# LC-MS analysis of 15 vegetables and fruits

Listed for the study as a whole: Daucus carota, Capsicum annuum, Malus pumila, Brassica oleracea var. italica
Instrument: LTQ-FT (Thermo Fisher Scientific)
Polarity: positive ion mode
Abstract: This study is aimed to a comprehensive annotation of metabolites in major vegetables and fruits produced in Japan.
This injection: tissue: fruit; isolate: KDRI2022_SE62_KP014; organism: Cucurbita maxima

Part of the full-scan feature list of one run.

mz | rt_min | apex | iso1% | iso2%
401.290 | 101.60 | 7.2e3 | - | -
297.245 | 101.64 | 4.1e3 | - | -
614.330 | 101.64 | 4.0e3 | - | -
526.432 | 101.70 | 3.0e4 | 34 | -
546.598 | 101.70 | 2.6e4 | - | -
198.185 | 101.70 | 1.2e4 | - | -
548.613 | 101.70 | 1.2e4 | - | -
966.817 | 101.70 | 6.4e3 | - | -
509.406 | 101.70 | 4.6e3 | - | -
454.267 | 101.75 | 6.9e3 | - | -
393.279 | 101.78 | 4.7e4 | 27 | -
705.562 | 101.78 | 2.5e4 | 60 | -
824.558 | 101.78 | 1.3e4 | - | -
392.272 | 101.78 | 1.3e4 | - | -
642.587 | 101.78 | 1.0e4 | - | -
492.548 | 101.78 | 7.7e3 | - | -
717.534 | 101.78 | 7.6e3 | - | -
702.212 | 101.78 | 6.8e3 | - | -
482.406 | 101.82 | 2.2e4 | 32 | -
1287.194 | 101.82 | 1.3e4 | - | -
650.624 | 101.82 | 1.1e4 | - | -
465.378 | 101.82 | 9.5e3 | - | -
372.329 | 101.82 | 7.2e3 | - | -
669.465 | 101.82 | 6.3e3 | - | -
762.348 | 101.85 | 1.4e4 | - | -
616.374 | 101.85 | 8.0e3 | - | -
528.302 | 101.85 | 6.7e3 | - | -
464.288 | 101.85 | 6.1e3 | - | -
426.233 | 101.85 | 5.2e3 | - | -
554.313 | 101.85 | 4.7e3 | - | -
598.343 | 101.89 | 5.7e3 | - | -
422.240 | 101.89 | 3.5e3 | - | -
496.419 | 101.93 | 9.8e3 | - | -
847.059 | 101.93 | 9.7e3 | - | -
1288.178 | 101.93 | 9.6e3 | - | -
718.535 | 101.93 | 5.9e3 | - | -
663.454 | 101.96 | 1.4e4 | - | -
658.516 | 101.96 | 1.1e4 | - | -
421.350 | 101.96 | 8.2e3 | - | -
500.280 | 101.96 | 7.1e3 | - | -
514.285 | 101.96 | 4.2e3 | - | -
846.069 | 102.00 | 1.0e4 | - | -
452.396 | 102.00 | 8.6e3 | - | -
749.426 | 102.00 | 6.6e3 | - | -
614.494 | 102.00 | 6.1e3 | - | -
675.748 | 102.04 | 2.7e4 | - | -
377.325 | 102.04 | 9.8e3 | - | -
452.285 | 102.04 | 6.7e3 | - | -
602.338 | 102.04 | 6.3e3 | - | -
548.612 | 102.08 | 1.4e4 | - | -
650.630 | 102.08 | 1.2e4 | - | -
846.058 | 102.08 | 9.6e3 | - | -
430.315 | 102.08 | 6.0e3 | - | -
542.312 | 102.11 | 7.8e3 | - | -
706.574 | 102.11 | 6.7e3 | - | -
616.383 | 102.11 | 4.0e3 | - | -
669.606 | 102.15 | 1.9e4 | - | -
1287.168 | 102.15 | 1.6e4 | - | -
468.283 | 102.15 | 9.9e3 | - | -
580.333 | 102.15 | 6.6e3 | - | -
954.860 | 102.19 | 1.8e4 | - | -
610.565 | 102.19 | 1.4e4 | - | -
1253.173 | 102.19 | 1.2e4 | - | -
364.341 | 102.19 | 9.1e3 | - | -
436.310 | 102.23 | 8.1e3 | - | -
482.290 | 102.23 | 7.3e3 | - | -
616.369 | 102.23 | 7.1e3 | - | -
1038.844 | 102.23 | 6.9e3 | - | -
839.161 | 102.26 | 1.0e4 | - | -
518.569 | 102.26 | 7.2e3 | - | -
438.271 | 102.26 | 4.8e3 | - | -
267.268 | 102.30 | 8.6e3 | - | -
434.275 | 102.30 | 4.9e3 | - | -
547.601 | 102.34 | 1.4e4 | - | -
494.302 | 102.34 | 7.4e3 | - | -
1266.156 | 102.34 | 5.6e3 | - | -
673.632 | 102.34 | 5.4e3 | - | -
955.863 | 102.38 | 8.7e3 | - | -
524.310 | 102.38 | 8.2e3 | - | -
669.460 | 102.38 | 5.5e3 | - | -
613.703 | 102.42 | 2.4e4 | - | -
964.819 | 102.42 | 1.7e4 | - | -
558.316 | 102.42 | 8.8e3 | - | -
512.304 | 102.42 | 8.4e3 | - | -
520.313 | 102.42 | 7.1e3 | - | -
657.575 | 102.42 | 6.9e3 | - | -
521.529 | 102.42 | 6.1e3 | - | -
566.315 | 102.42 | 5.7e3 | - | -
408.224 | 102.42 | 4.8e3 | - | -
750.202 | 102.45 | 2.6e4 | - | -
522.325 | 102.45 | 6.4e3 | - | -
967.407 | 102.49 | 1.5e4 | - | -
406.247 | 102.49 | 8.2e3 | - | -
540.309 | 102.49 | 7.5e3 | - | -
401.284 | 102.53 | 2.5e4 | - | -
418.285 | 102.53 | 1.8e4 | - | -
452.286 | 102.53 | 9.3e3 | - | -
538.538 | 102.53 | 8.0e3 | - | -
542.262 | 102.53 | 7.3e3 | - | -
568.336 | 102.53 | 6.7e3 | - | -
392.230 | 102.53 | 5.0e3 | - | -
607.255 | 102.58 | 4.8e4 | 42 | -
464.285 | 102.58 | 1.0e4 | - | -
498.293 | 102.63 | 1.1e4 | - | -
671.611 | 102.63 | 4.6e3 | - | -
554.176 | 102.69 | 2.5e4 | - | -
371.101 | 102.69 | 1.5e4 | - | -
601.419 | 102.69 | 1.5e4 | - | -
728.494 | 102.69 | 1.4e4 | - | -
1250.151 | 102.73 | 4.6e4 | 109 | 73
664.607 | 102.73 | 3.3e4 | - | -
519.139 | 102.73 | 2.8e4 | - | -
537.536 | 102.73 | 2.4e4 | - | -
520.139 | 102.73 | 1.6e4 | - | -
335.294 | 102.73 | 1.5e4 | - | -
428.337 | 102.73 | 1.2e4 | - | -
694.629 | 102.73 | 1.1e4 | - | -
664.464 | 102.73 | 1.0e4 | - | -
562.952 | 102.73 | 9.5e3 | - | -
452.396 | 102.73 | 9.2e3 | - | -
821.581 | 102.73 | 5.4e3 | - | -
673.218 | 102.78 | 3.7e4 | - | -
383.363 | 102.78 | 3.0e4 | - | -
843.093 | 102.78 | 2.4e4 | - | -
1286.164 | 102.78 | 1.9e4 | - | -
604.404 | 102.78 | 1.8e4 | - | -
1287.188 | 102.78 | 1.6e4 | - | -
615.792 | 102.78 | 1.4e4 | - | -
484.401 | 102.78 | 1.4e4 | - | -
670.705 | 102.78 | 1.1e4 | - | -
676.594 | 102.78 | 1.0e4 | - | -
408.260 | 102.78 | 8.5e3 | - | -
632.336 | 102.78 | 6.6e3 | - | -
674.481 | 102.83 | 2.3e4 | - | -
962.242 | 102.83 | 1.6e4 | - | -
496.278 | 102.83 | 8.8e3 | - | -
506.314 | 102.83 | 8.3e3 | - | -
520.309 | 102.83 | 7.1e3 | - | -
673.632 | 102.83 | 6.4e3 | - | -
651.578 | 102.87 | 1.7e4 | - | -
582.350 | 102.87 | 8.3e3 | - | -
466.268 | 102.95 | 8.2e3 | - | -
563.267 | 103.00 | 4.8e4 | 25 | -
642.624 | 103.00 | 1.4e4 | - | -
612.360 | 103.00 | 6.7e3 | - | -
959.671 | 103.05 | 1.3e4 | - | -
406.243 | 103.05 | 1.0e4 | - | -
440.249 | 103.05 | 1.0e4 | - | -
584.478 | 103.05 | 8.5e3 | - | -
596.373 | 103.05 | 6.5e3 | - | -
564.339 | 103.05 | 6.0e3 | - | -
926.270 | 103.10 | 2.7e4 | - | -
424.255 | 103.10 | 1.2e4 | - | -
494.293 | 103.10 | 8.5e3 | - | -
610.335 | 103.10 | 6.7e3 | - | -
536.315 | 103.10 | 6.7e3 | - | -
478.301 | 103.10 | 6.5e3 | - | -
390.248 | 103.10 | 5.9e3 | - | -
953.304 | 103.10 | 5.5e3 | - | -
937.856 | 103.14 | 2.9e4 | - | -
625.558 | 103.14 | 1.9e4 | - | -
928.269 | 103.14 | 8.3e3 | - | -
556.334 | 103.14 | 7.2e3 | - | -
650.621 | 103.14 | 5.4e3 | - | -
432.258 | 103.14 | 5.0e3 | - | -
537.311 | 103.14 | 3.5e3 | - | -
938.287 | 103.17 | 4.3e4 | 94 | 82
925.274 | 103.17 | 2.8e4 | - | -
939.862 | 103.17 | 1.1e4 | - | -
1124.101 | 103.17 | 8.5e3 | - | -
422.238 | 103.17 | 7.2e3 | - | -
628.352 | 103.17 | 5.7e3 | - | -
540.308 | 103.21 | 9.1e3 | - | -
554.315 | 103.21 | 8.0e3 | - | -
540.450 | 103.25 | 9.4e3 | - | -
669.612 | 103.25 | 7.1e3 | - | -
924.273 | 103.30 | 3.6e4 | - | -
522.313 | 103.30 | 9.5e3 | - | -
839.157 | 103.30 | 8.3e3 | - | -
750.988 | 103.30 | 7.1e3 | - | -
466.301 | 103.30 | 6.2e3 | - | -
490.304 | 103.30 | 5.5e3 | - | -
528.461 | 103.30 | 4.8e3 | - | -
633.414 | 103.34 | 2.2e4 | - | -
927.269 | 103.34 | 1.4e4 | - | -
271.188 | 103.34 | 1.1e4 | - | -
550.323 | 103.34 | 5.5e3 | - | -
639.404 | 103.39 | 3.3e4 | 62 | -
655.379 | 103.39 | 1.1e4 | - | -
510.437 | 103.39 | 1.0e4 | - | -
847.069 | 103.39 | 7.9e3 | - | -
462.278 | 103.39 | 7.3e3 | - | -
442.267 | 103.39 | 5.3e3 | - | -
602.503 | 103.39 | 4.0e3 | - | -
496.422 | 103.45 | 1.2e4 | - | -
428.248 | 103.45 | 9.4e3 | - | -
544.336 | 103.45 | 8.1e3 | - | -
1086.333 | 103.45 | 8.0e3 | - | -
640.551 | 103.45 | 7.2e3 | - | -
610.187 | 103.45 | 6.8e3 | - | -
